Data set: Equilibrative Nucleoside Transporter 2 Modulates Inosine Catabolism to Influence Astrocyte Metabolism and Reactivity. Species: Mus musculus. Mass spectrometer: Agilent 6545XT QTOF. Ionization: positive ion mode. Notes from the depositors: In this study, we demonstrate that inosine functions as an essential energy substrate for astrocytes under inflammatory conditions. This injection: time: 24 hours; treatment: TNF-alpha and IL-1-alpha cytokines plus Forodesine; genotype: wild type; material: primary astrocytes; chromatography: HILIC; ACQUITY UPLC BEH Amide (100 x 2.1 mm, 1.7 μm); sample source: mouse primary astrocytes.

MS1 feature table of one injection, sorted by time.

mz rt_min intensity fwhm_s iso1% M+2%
119.087 9.00 4.0e2 11 - -
70.066 9.01 4.0e2 10 - -
337.141 9.01 2.7e2 6 - -
129.102 9.04 3.3e2 8 - -
108.044 9.04 2.8e2 8 - -
111.080 9.05 5.4e2 8 - -
195.122 9.05 2.9e2 6 - -
619.179 9.09 2.7e2 3 - -
252.163 9.10 6.8e2 8 - -
121.040 9.10 3.1e2 4 - -
165.054 9.11 3.2e2 7 - -
137.097 9.12 3.9e2 13 - -
195.138 9.12 3.9e2 8 - -
114.092 9.12 3.6e2 3 - -
438.099 9.13 3.0e2 2 - -
109.065 9.15 4.2e2 5 - -
447.343 9.15 2.5e2 6 - -
152.070 9.16 3.7e2 50 - -
55.054 9.16 3.3e2 6 - -
96.081 9.17 5.9e2 241 - -
151.113 9.18 2.3e2 3 - -
195.122 9.19 3.7e2 29 - -
551.327 9.20 4.4e2 18 - -
111.044 9.20 2.6e2 5 - -
111.080 9.21 5.4e2 5 - -
337.142 9.25 3.0e2 11 - -
165.054 9.26 2.9e2 3 - -
447.343 9.27 2.6e2 2 - -
84.045 9.28 4.8e2 102 - -
202.105 9.28 3.2e2 7 - -
544.878 9.29 3.3e2 4 - -
127.075 9.30 4.6e2 93 - -
112.076 9.30 3.7e2 16 - -
391.284 9.31 3.2e2 7 - -
93.070 9.32 7.0e2 325 - -
55.054 9.33 4.0e2 7 - -
70.066 9.33 3.3e2 15 - -
195.137 9.33 3.2e2 5 - -
251.982 9.33 2.5e2 8 - -
183.102 9.35 2.7e2 6 - -
136.063 9.36 2.8e2 4 - -
320.873 9.37 3.1e2 10 - -
330.232 9.39 8.7e2 41 - -
119.087 9.39 3.9e2 18 - -
124.077 9.40 4.1e2 14 - -
436.089 9.40 2.5e2 6 - -
359.124 9.41 6.7e2 187 - -
108.044 9.41 4.4e2 15 - -
109.065 9.41 4.2e2 3 - -
98.975 9.41 3.8e2 15 - -
223.045 9.41 3.6e2 61 - -
115.076 9.42 4.9e2 30 - -
123.055 9.43 2.9e2 4 - -
123.117 9.44 2.8e2 14 - -
198.197 9.45 3.0e2 4 - -
109.065 9.49 4.5e2 6 - -
88.039 9.49 3.1e2 5 - -
155.107 9.49 2.6e2 3 - -
116.071 9.50 3.7e2 39 - -
198.197 9.52 3.0e2 2 - -
111.081 9.53 5.8e2 27 - -
55.054 9.53 3.5e2 4 - -
430.160 9.53 3.1e2 22 - -
195.138 9.54 4.1e2 4 - -
79.054 9.54 4.8e2 57 - -
129.102 9.54 2.9e2 5 - -
112.076 9.55 3.5e2 16 - -
170.118 9.55 3.3e2 19 - -
166.086 9.55 2.9e2 6 - -
100.076 9.56 5.0e2 104 - -
202.105 9.56 3.2e2 6 - -
337.142 9.57 3.7e2 24 - -
98.975 9.57 3.2e2 3 - -
438.100 9.58 2.9e2 4 - -
114.092 9.59 3.8e2 9 - -
391.284 9.59 3.5e2 9 - -
84.045 9.60 4.5e2 65 - -
343.145 9.60 2.7e2 3 - -
182.081 9.61 4.0e2 63 - -
138.951 9.64 4.4e2 67 - -
109.065 9.64 3.9e2 3 - -
180.998 9.64 7.1e2 179 - -
98.975 9.64 3.5e2 2 - -
125.096 9.64 3.5e2 3 - -
156.961 9.65 5.7e2 87 - -
119.087 9.65 3.3e2 8 - -
116.071 9.65 3.2e2 6 - -
391.284 9.65 3.2e2 25 - -
203.223 9.66 3.9e2 18 - -
183.102 9.66 2.8e2 13 - -
235.060 9.67 6.5e2 161 - -
55.054 9.68 3.6e2 5 - -
85.910 9.69 9.8e2 519 - -
130.085 9.69 2.9e2 4 - -
115.076 9.69 3.8e2 70 - -
111.044 9.71 3.1e2 4 - -
436.111 9.71 2.8e2 3 - -
202.105 9.73 3.3e2 4 - -
125.071 9.74 3.6e2 27 - -
195.138 9.74 3.1e2 20 - -
